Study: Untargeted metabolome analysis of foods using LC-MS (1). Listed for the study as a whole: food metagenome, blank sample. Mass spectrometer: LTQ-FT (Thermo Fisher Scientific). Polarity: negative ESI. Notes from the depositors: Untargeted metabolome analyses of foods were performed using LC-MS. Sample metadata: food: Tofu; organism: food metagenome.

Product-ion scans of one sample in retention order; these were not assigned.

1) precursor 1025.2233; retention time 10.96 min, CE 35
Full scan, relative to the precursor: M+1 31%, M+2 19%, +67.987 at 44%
-----
620.1341 -> 77
642.8062 -> 52
728.6091 -> 56
742.8586 -> 38
788.6202 -> 100
799.0945 -> 30
856.5626 -> 78
938.1069 -> 40
938.7662 -> 33
940.2695 -> 86
-----

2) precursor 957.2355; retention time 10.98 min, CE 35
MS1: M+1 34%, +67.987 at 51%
-----
636.4579 -> 18
704.6706 -> 26
719.9426 -> 12
720.6100 -> 26
730.5893 -> 25
788.5291 -> 89
804.4550 -> 42
818.6338 -> 18
872.3564 -> 100
873.1234 -> 14
-----

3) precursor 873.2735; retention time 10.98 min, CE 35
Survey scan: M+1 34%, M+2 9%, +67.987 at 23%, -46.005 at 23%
-----
621.4485 -> 20
637.5393 -> 18
646.9573 -> 12
704.7300 -> 15
705.5512 -> 42
721.4807 -> 29
735.6819 -> 18
788.1069 -> 16
789.5303 -> 100
828.0881 -> 23
-----

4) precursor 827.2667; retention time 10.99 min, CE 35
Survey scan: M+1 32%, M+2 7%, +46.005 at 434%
-----
341.0795 -> 9
383.2797 -> 26
412.8212 -> 3
442.4732 -> 4
443.0943 -> 12
485.2061 -> 4
503.0944 -> 14
545.2022 -> 100
647.2414 -> 5
742.6849 -> 3
-----

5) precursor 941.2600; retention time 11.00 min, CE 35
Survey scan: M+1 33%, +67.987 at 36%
-----
620.5624 -> 21
636.4562 -> 15
688.6278 -> 19
704.6308 -> 21
714.3078 -> 22
772.4832 -> 34
788.4588 -> 37
802.6717 -> 17
856.3749 -> 100
872.4560 -> 14
-----

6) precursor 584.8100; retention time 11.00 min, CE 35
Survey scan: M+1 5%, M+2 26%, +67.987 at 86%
-----
284.1568 -> 14
348.7625 -> 19
422.3186 -> 57
473.0674 -> 19
474.0809 -> 19
478.0905 -> 19
497.9565 -> 82
499.8827 -> 64
500.7051 -> 100
566.1464 -> 20
-----

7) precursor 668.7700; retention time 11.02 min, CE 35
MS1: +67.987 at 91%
-----
343.0908 -> 9
384.4171 -> 35
385.2307 -> 15
475.9589 -> 13
500.6773 -> 50
516.9732 -> 24
583.9037 -> 27
584.6263 -> 100
585.4771 -> 9
601.0374 -> 9
-----

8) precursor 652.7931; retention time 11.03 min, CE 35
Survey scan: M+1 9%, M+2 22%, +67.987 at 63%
-----
349.0438 -> 21
416.7767 -> 31
484.5319 -> 45
500.5779 -> 27
516.1854 -> 5
568.5772 -> 100
569.4028 -> 16
585.2009 -> 30
607.0374 -> 14
-----

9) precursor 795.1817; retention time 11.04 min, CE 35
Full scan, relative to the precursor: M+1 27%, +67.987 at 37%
-----
626.7252 -> 2
665.3383 -> 27
703.2564 -> 6
710.6674 -> 18
726.4779 -> 2
748.9780 -> 100
-----

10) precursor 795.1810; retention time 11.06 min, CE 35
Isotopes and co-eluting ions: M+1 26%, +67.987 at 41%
-----
665.2865 -> 32
703.2157 -> 4
710.7519 -> 4
748.5706 -> 17
749.1837 -> 100
-----

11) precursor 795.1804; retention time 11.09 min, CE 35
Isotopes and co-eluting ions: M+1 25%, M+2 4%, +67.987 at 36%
-----
665.2903 -> 20
703.2960 -> 2
710.4027 -> 2
749.0662 -> 100
-----

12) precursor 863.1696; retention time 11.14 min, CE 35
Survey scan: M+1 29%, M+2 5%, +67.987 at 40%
-----
581.1439 -> 9
665.4910 -> 14
668.4034 -> 5
733.0248 -> 8
770.9709 -> 16
773.1926 -> 3
777.0288 -> 5
778.3566 -> 12
816.9521 -> 100
845.2149 -> 4
-----
